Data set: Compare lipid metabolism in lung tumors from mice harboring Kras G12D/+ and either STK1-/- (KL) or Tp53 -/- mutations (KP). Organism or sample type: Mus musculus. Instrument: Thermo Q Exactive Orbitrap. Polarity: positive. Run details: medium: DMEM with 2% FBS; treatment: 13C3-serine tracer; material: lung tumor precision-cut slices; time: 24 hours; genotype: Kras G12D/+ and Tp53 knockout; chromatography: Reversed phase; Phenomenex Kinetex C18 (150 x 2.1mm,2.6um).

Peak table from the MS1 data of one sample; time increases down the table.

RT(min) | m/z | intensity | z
15.05 | 624.506 | 8.9e5 | -
15.06 | 846.739 | 4.7e6 | 1
15.06 | 1782.471 | 9.6e5 | -
15.06 | 914.849 | 6.2e5 | -
15.07 | 884.846 | 1.1e6 | -
15.07 | 1778.522 | 6.0e5 | -
15.09 | 865.713 | 3.5e6 | -
15.09 | 880.833 | 8.1e5 | -
15.10 | 1515.007 | 6.5e5 | 1
15.10 | 665.663 | 5.3e5 | -
15.11 | 612.592 | 7.5e5 | -
15.11 | 1531.389 | 2.5e6 | -
15.11 | 870.751 | 1.9e6 | -
15.11 | 664.660 | 6.9e5 | -
15.12 | 1551.362 | 3.4e6 | 1
15.12 | 710.695 | 9.2e5 | -
15.13 | 1455.366 | 1.2e6 | 1
15.13 | 602.623 | 5.4e5 | 1
15.14 | 1322.263 | 5.6e6 | 1
15.14 | 614.623 | 3.8e6 | 1
15.14 | 688.600 | 1.6e6 | 1
15.14 | 1532.393 | 1.3e6 | -
15.14 | 797.662 | 9.6e5 | -
15.14 | 1557.403 | 6.9e5 | -
15.14 | 856.714 | 5.4e5 | 1
15.14 | 675.635 | 5.2e5 | -
15.15 | 1529.381 | 3.4e6 | 1
15.15 | 1477.347 | 2.3e6 | 1
15.15 | 742.634 | 6.6e5 | 1
15.16 | 709.692 | 1.8e6 | -
15.16 | 636.646 | 1.8e6 | -
15.16 | 608.634 | 1.0e6 | -
15.17 | 1555.392 | 8.4e5 | 1
15.17 | 798.666 | 7.3e5 | -
15.17 | 908.709 | 5.8e5 | -
15.17 | 1533.401 | 5.4e5 | -
15.18 | 754.691 | 1.5e6 | -
15.18 | 1492.009 | 8.3e5 | -
15.19 | 843.686 | 2.1e6 | 1
15.19 | 1326.299 | 1.9e6 | 1
15.19 | 1348.279 | 1.5e6 | 1
15.20 | 700.648 | 1.1e6 | -
15.20 | 1577.377 | 9.4e5 | 1
15.21 | 640.639 | 1.2e6 | 1
15.21 | 735.707 | 9.3e5 | -
15.21 | 1353.317 | 8.7e5 | 1
15.21 | 754.727 | 8.4e5 | -
15.21 | 714.616 | 6.9e5 | 1
15.21 | 1352.313 | 6.0e5 | -
15.22 | 716.633 | 3.0e6 | -
15.23 | 1491.006 | 1.0e6 | -
15.23 | 871.755 | 7.5e5 | -
15.23 | 1579.387 | 7.0e5 | 1
15.23 | 1374.295 | 6.0e5 | 1
15.24 | 583.566 | 3.0e6 | 1
15.24 | 755.694 | 6.7e5 | -
15.24 | 1481.380 | 5.3e5 | -
15.25 | 565.555 | 2.5e6 | -
15.25 | 718.633 | 1.6e6 | 1
15.25 | 1503.362 | 1.3e6 | 1
15.25 | 1474.977 | 6.0e5 | -
15.25 | 869.746 | 3.4e6 | -
15.25 | 842.743 | 9.6e5 | -
15.25 | 854.758 | 5.9e5 | -
15.25 | 984.801 | 5.2e5 | -
15.27 | 844.750 | 1.0e6 | -
15.28 | 1449.979 | 5.6e6 | 1
15.28 | 1471.961 | 2.6e6 | 1
15.28 | 832.669 | 2.0e6 | 1
15.28 | 634.650 | 1.8e6 | 1
15.28 | 717.637 | 1.7e6 | -
15.28 | 605.606 | 8.8e5 | -
15.28 | 587.576 | 7.7e5 | -
15.28 | 852.644 | 7.1e5 | -
15.29 | 1355.369 | 1.1e6 | -
15.29 | 550.564 | 1.1e6 | -
15.29 | 880.776 | 9.6e5 | 1
15.29 | 1041.773 | 9.3e5 | 1
15.29 | 808.775 | 8.7e5 | 1
15.30 | 959.882 | 3.3e6 | -
15.30 | 567.590 | 6.6e5 | -
15.30 | 908.805 | 5.7e5 | -
15.31 | 920.310 | 1.0e6 | 1
15.31 | 981.849 | 5.9e5 | -
15.32 | 674.607 | 5.9e5 | 1
15.32 | 1356.368 | 5.8e5 | 1
15.32 | 1350.372 | 2.7e6 | 1
15.32 | 1040.770 | 1.2e6 | -
15.32 | 833.778 | 5.2e5 | -
15.33 | 549.560 | 2.3e6 | -
15.35 | 832.774 | 9.7e5 | -
15.36 | 978.838 | 7.1e5 | -
15.37 | 958.879 | 4.8e6 | -
15.37 | 976.833 | 1.6e6 | -
15.37 | 928.795 | 1.5e6 | -
15.37 | 919.748 | 1.4e6 | -
15.37 | 905.776 | 1.3e6 | -
15.37 | 647.558 | 1.2e6 | 1
15.37 | 1033.898 | 1.2e6 | -
15.37 | 937.667 | 6.2e5 | 1
15.38 | 647.458 | 3.6e6 | 1
15.38 | 919.714 | 2.6e6 | 1
15.38 | 566.586 | 1.5e6 | -
15.38 | 940.807 | 1.0e6 | -
15.38 | 1023.820 | 9.4e5 | -
15.38 | 1399.963 | 6.9e5 | -
15.39 | 884.768 | 2.1e6 | 1
15.39 | 873.714 | 5.4e6 | -
15.39 | 921.693 | 2.4e6 | 1
15.39 | 604.602 | 1.6e6 | -
15.39 | 1034.902 | 5.7e5 | -
15.40 | 1400.967 | 6.5e5 | -
15.41 | 881.758 | 1.6e6 | -
15.41 | 847.678 | 1.2e6 | 1
15.41 | 929.799 | 8.7e5 | -
15.42 | 885.800 | 4.4e6 | -
15.42 | 867.726 | 3.6e6 | -
15.42 | 953.778 | 2.4e6 | 1
15.42 | 810.754 | 2.1e6 | -
15.42 | 1032.894 | 1.4e6 | -
15.42 | 1416.990 | 7.6e5 | 1
15.42 | 888.839 | 7.3e5 | -
15.42 | 895.835 | 6.9e5 | -
15.42 | 887.808 | 5.9e5 | -
15.43 | 781.459 | 5.2e6 | 1
15.43 | 656.582 | 1.9e6 | -
15.43 | 894.831 | 5.8e5 | -
15.43 | 893.827 | 5.8e5 | -
15.43 | 971.709 | 5.5e5 | -
15.43 | 1421.946 | 5.2e5 | -
15.45 | 878.807 | 5.6e6 | -
15.45 | 884.797 | 4.3e6 | -
15.45 | 952.775 | 3.9e6 | -
15.45 | 982.879 | 2.7e6 | -
15.45 | 605.548 | 2.4e6 | 1
15.45 | 960.884 | 1.3e6 | 1
15.45 | 567.562 | 8.9e5 | -
15.45 | 585.573 | 7.9e5 | -
15.45 | 941.810 | 7.7e5 | 1
15.45 | 657.584 | 7.2e5 | 1
15.45 | 887.837 | 5.9e5 | -
15.45 | 897.840 | 5.7e5 | -
15.45 | 1056.895 | 5.3e5 | -
15.46 | 881.817 | 5.6e6 | -
15.46 | 944.758 | 3.2e6 | -
15.46 | 886.804 | 2.0e6 | -
15.46 | 874.717 | 1.6e6 | -
15.46 | 786.600 | 1.3e6 | -
15.46 | 888.749 | 1.2e6 | 1
15.46 | 810.601 | 1.1e6 | -
15.46 | 703.574 | 9.1e5 | -
15.46 | 762.601 | 6.6e5 | -
15.46 | 538.527 | 5.5e5 | -
15.46 | 871.678 | 5.4e5 | -
15.46 | 964.868 | 5.3e5 | -
15.46 | 788.616 | 5.3e5 | -
15.46 | 704.633 | 5.2e5 | -
15.47 | 865.763 | 7.0e5 | 1
15.49 | 699.677 | 3.5e6 | 1
15.49 | 983.881 | 1.8e6 | 1
15.49 | 887.746 | 1.8e6 | -
15.49 | 882.820 | 1.5e6 | -
15.49 | 537.524 | 1.2e6 | -
15.49 | 811.758 | 1.2e6 | -
15.49 | 945.759 | 1.1e6 | 1
15.49 | 947.708 | 9.5e5 | 1
15.49 | 891.852 | 9.0e5 | 1
15.49 | 890.849 | 7.5e5 | -
15.49 | 939.789 | 5.2e5 | -
15.50 | 780.707 | 2.8e6 | -
15.50 | 702.675 | 1.9e6 | 1
15.50 | 684.664 | 1.2e6 | 1
15.50 | 790.694 | 6.6e5 | 1
15.50 | 624.592 | 6.4e5 | -
15.50 | 634.584 | 5.7e5 | -
15.50 | 769.710 | 5.5e5 | -
15.51 | 889.844 | 8.3e5 | -
15.51 | 659.597 | 6.3e5 | 1
15.52 | 985.888 | 1.4e6 | -
15.52 | 676.624 | 8.8e5 | 1
15.52 | 636.655 | 7.3e5 | -
15.52 | 571.471 | 6.1e5 | -
15.52 | 658.679 | 5.4e5 | -
15.53 | 674.641 | 1.9e6 | 1
15.53 | 668.618 | 1.6e6 | -
15.53 | 625.518 | 8.7e5 | 1
15.53 | 880.762 | 7.7e5 | -
15.53 | 987.893 | 5.9e5 | -
15.54 | 846.751 | 2.0e6 | -
15.54 | 946.726 | 1.0e6 | -
15.54 | 961.803 | 7.7e5 | -
15.54 | 1494.025 | 7.7e5 | -
15.55 | 787.745 | 1.8e6 | 1
15.55 | 592.602 | 1.3e6 | -
15.55 | 932.807 | 1.1e6 | 1
15.55 | 1497.976 | 5.5e5 | 1
15.56 | 847.754 | 1.9e6 | -
15.56 | 781.710 | 1.5e6 | -
15.57 | 696.686 | 4.5e6 | 1
15.57 | 878.758 | 2.7e6 | 1
15.57 | 845.748 | 2.1e6 | -
15.57 | 575.576 | 1.1e6 | -
15.57 | 633.581 | 9.9e5 | -
15.57 | 1475.994 | 8.3e5 | 1
15.57 | 669.621 | 7.4e5 | -
15.58 | 1443.006 | 2.5e6 | -
15.58 | 986.890 | 8.5e5 | -
15.59 | 1493.021 | 8.8e5 | -
15.59 | 814.687 | 1.4e6 | -
15.59 | 573.487 | 1.2e6 | 1
15.59 | 811.669 | 1.1e6 | -
15.59 | 821.731 | 7.6e5 | -
15.59 | 788.616 | 6.7e5 | -
15.59 | 704.578 | 5.6e5 | -
15.59 | 833.699 | 5.4e5 | -
15.59 | 593.606 | 5.3e5 | -
15.59 | 762.600 | 5.2e5 | -
15.59 | 787.603 | 5.2e5 | -
15.61 | 1444.009 | 2.2e6 | 1
15.61 | 1425.979 | 2.2e6 | 1
15.62 | 895.705 | 1.1e6 | -
15.62 | 823.678 | 1.1e6 | -
15.62 | 926.797 | 1.1e6 | -
15.63 | 679.679 | 5.7e6 | -
15.63 | 680.682 | 4.1e6 | 1
15.63 | 609.581 | 2.4e6 | 1
15.63 | 1447.961 | 1.3e6 | 1
15.64 | 626.608 | 3.6e6 | 1
15.64 | 697.588 | 1.4e6 | 1
15.64 | 992.769 | 1.3e6 | -
15.64 | 592.574 | 9.8e5 | -
15.64 | 898.698 | 9.5e5 | -
15.64 | 682.597 | 6.3e5 | 1
15.64 | 969.730 | 5.8e5 | -
15.66 | 631.563 | 6.0e5 | -
15.66 | 591.570 | 2.3e6 | -
15.66 | 1427.985 | 9.1e5 | -
15.66 | 824.681 | 5.5e5 | -
15.66 | 1518.025 | 5.2e5 | -
15.67 | 857.746 | 2.3e6 | 1
15.67 | 913.797 | 7.8e5 | -
15.67 | 956.806 | 5.8e5 | 1
15.68 | 1499.991 | 5.3e5 | 1
15.69 | 1054.295 | 3.0e6 | 1
15.69 | 954.759 | 1.6e6 | 1
15.69 | 945.720 | 8.1e5 | -
15.69 | 686.641 | 6.2e5 | -
15.71 | 1517.020 | 6.1e5 | -
15.72 | 953.756 | 2.3e6 | -
15.72 | 917.799 | 7.3e5 | -
15.72 | 1759.480 | 5.4e5 | -
15.72 | 993.729 | 5.3e5 | -
15.73 | 904.773 | 1.9e6 | -
15.73 | 747.605 | 5.2e5 | -
15.73 | 743.652 | 5.6e6 | 1
15.73 | 930.753 | 7.1e5 | -
15.74 | 977.757 | 2.4e6 | 1
15.74 | 915.794 | 1.9e6 | -
15.74 | 672.665 | 1.2e6 | -
15.74 | 944.825 | 9.7e5 | -
15.74 | 906.780 | 6.2e5 | -
15.75 | 659.596 | 7.0e5 | 1
15.76 | 1735.471 | 6.0e5 | -
15.77 | 903.784 | 3.1e6 | -
15.77 | 673.668 | 6.0e5 | -
15.78 | 577.519 | 2.3e6 | 1
15.78 | 690.675 | 2.3e6 | 1
15.78 | 1730.516 | 1.1e6 | -
15.78 | 855.728 | 1.0e6 | -
15.78 | 1777.522 | 8.0e5 | 1
15.78 | 966.809 | 7.3e5 | -
15.79 | 914.792 | 3.0e6 | -
15.79 | 1732.461 | 1.8e6 | 1
15.79 | 1001.754 | 1.2e6 | 1
15.79 | 695.639 | 6.8e5 | -
15.79 | 553.509 | 6.1e5 | -
15.80 | 1727.506 | 2.8e6 | 1
15.80 | 880.734 | 1.8e6 | 1
15.80 | 1494.025 | 5.8e5 | -
15.80 | 920.760 | 1.3e6 | 1
15.80 | 953.798 | 1.3e6 | -
15.80 | 1782.477 | 9.9e5 | 1
15.80 | 896.705 | 6.1e5 | -
15.81 | 902.780 | 5.1e6 | -
15.81 | 856.747 | 1.3e6 | -
15.81 | 965.809 | 1.1e6 | -
15.81 | 957.808 | 6.0e5 | -
15.81 | 570.545 | 5.6e5 | -
15.82 | 877.781 | 9.9e5 | -
15.83 | 730.649 | 6.0e5 | 1
15.84 | 894.702 | 5.0e6 | 1
15.84 | 898.726 | 2.5e6 | 1
15.84 | 955.841 | 2.3e6 | 1
15.84 | 855.743 | 1.7e6 | -
15.84 | 916.795 | 1.4e6 | -
15.85 | 929.747 | 3.2e6 | -
15.86 | 600.506 | 2.4e6 | -
15.86 | 1779.529 | 8.1e5 | -
15.86 | 979.763 | 7.4e5 | -
15.86 | 602.522 | 1.7e6 | 1
15.86 | 895.746 | 1.3e6 | 1
15.86 | 549.560 | 7.8e5 | 1
15.86 | 945.830 | 6.0e5 | -
15.87 | 1454.001 | 2.5e6 | -
15.87 | 1472.031 | 1.1e6 | 1
15.88 | 1470.024 | 5.6e6 | -
15.88 | 794.715 | 5.2e5 | -
15.89 | 599.503 | 5.1e6 | -
15.89 | 1473.976 | 2.6e6 | 1
15.90 | 943.715 | 3.0e6 | 1
15.90 | 1021.725 | 8.3e5 | 1
15.90 | 1455.005 | 7.9e5 | 1
15.90 | 845.734 | 7.9e5 | -
15.91 | 1451.994 | 5.0e6 | 1
15.91 | 601.519 | 3.7e6 | -
15.91 | 1471.027 | 3.2e6 | -
15.91 | 1703.506 | 2.2e6 | 1
15.91 | 792.707 | 1.8e6 | -
15.91 | 947.708 | 1.6e6 | -
15.91 | 957.847 | 9.6e5 | 1
15.91 | 932.835 | 8.4e5 | -
15.92 | 898.698 | 9.6e5 | 1
15.93 | 964.807 | 9.7e5 | -
15.93 | 708.612 | 5.9e5 | -
15.93 | 954.839 | 7.7e5 | -
15.94 | 897.693 | 1.5e6 | -
15.94 | 1705.513 | 1.5e6 | -
15.94 | 1711.471 | 5.5e5 | -
15.95 | 868.760 | 2.4e6 | 1
15.95 | 952.794 | 1.6e6 | -
15.95 | 824.655 | 1.2e6 | -
15.95 | 890.742 | 9.4e5 | -
15.96 | 981.848 | 5.8e5 | -
15.97 | 1708.462 | 1.5e6 | -
15.97 | 948.712 | 1.2e6 | -
15.98 | 780.743 | 9.7e5 | -
15.99 | 652.623 | 8.3e5 | 1
16.00 | 1759.480 | 8.6e5 | -
16.00 | 931.833 | 2.0e6 | -
16.00 | 518.368 | 1.0e6 | -
16.00 | 825.657 | 7.8e5 | 1
16.00 | 931.770 | 7.8e5 | -
16.00 | 891.742 | 7.0e5 | -
16.00 | 1706.515 | 6.3e5 | -
16.00 | 970.772 | 5.9e5 | 1
16.00 | 1755.529 | 5.4e5 | -
16.01 | 976.832 | 4.3e6 | 1
16.01 | 960.801 | 1.2e6 | -
16.02 | 979.841 | 1.8e6 | 1
16.02 | 768.706 | 1.4e6 | -
16.02 | 1709.465 | 1.3e6 | 1
16.02 | 781.746 | 6.5e5 | -
16.02 | 939.858 | 5.7e5 | -
16.02 | 1760.484 | 5.4e5 | -
16.03 | 930.829 | 4.5e6 | -
16.03 | 680.634 | 1.2e6 | 1
16.03 | 1753.520 | 7.6e5 | 1
16.03 | 1049.836 | 5.4e5 | -
16.04 | 780.707 | 2.9e6 | 1
16.04 | 804.743 | 1.3e6 | 1
16.05 | 859.713 | 1.5e6 | -
16.05 | 509.492 | 1.2e6 | -
16.05 | 769.710 | 9.1e5 | -
16.05 | 1758.479 | 7.7e5 | -
16.05 | 756.670 | 6.6e5 | -
16.05 | 938.854 | 5.3e5 | -
16.06 | 875.655 | 6.3e5 | -
16.07 | 1048.831 | 6.8e5 | -
16.08 | 904.823 | 3.2e6 | -
16.08 | 786.600 | 8.7e5 | -
16.08 | 907.773 | 7.3e5 | -
16.08 | 768.553 | 5.7e5 | -
16.09 | 856.764 | 3.1e6 | 1
16.09 | 932.775 | 7.0e5 | -
16.10 | 720.650 | 1.6e6 | 1
16.10 | 837.734 | 7.6e5 | -
16.11 | 861.771 | 1.5e6 | -
16.11 | 1003.771 | 6.3e5 | -
16.12 | 890.791 | 4.7e6 | -
16.12 | 888.791 | 1.8e6 | -
16.12 | 592.602 | 1.2e6 | -
16.12 | 966.754 | 1.0e6 | 1
16.12 | 860.716 | 1.0e6 | -
16.13 | 666.675 | 1.9e6 | 1
16.13 | 733.557 | 8.6e5 | -
16.13 | 553.509 | 6.8e5 | -
16.13 | 510.496 | 5.3e5 | -
16.14 | 920.828 | 1.1e6 | -
16.14 | 871.747 | 9.6e5 | -
16.14 | 878.744 | 7.2e5 | -
16.14 | 980.775 | 5.4e5 | -
16.15 | 1688.473 | 7.4e5 | -
16.15 | 831.745 | 6.8e5 | -
16.15 | 832.747 | 6.0e5 | -
16.15 | 912.764 | 5.5e5 | -
16.17 | 891.794 | 2.6e6 | -
16.17 | 1478.011 | 1.8e6 | 1
16.17 | 1500.997 | 1.5e6 | -
16.17 | 893.799 | 1.2e6 | -
16.17 | 547.472 | 9.1e5 | -
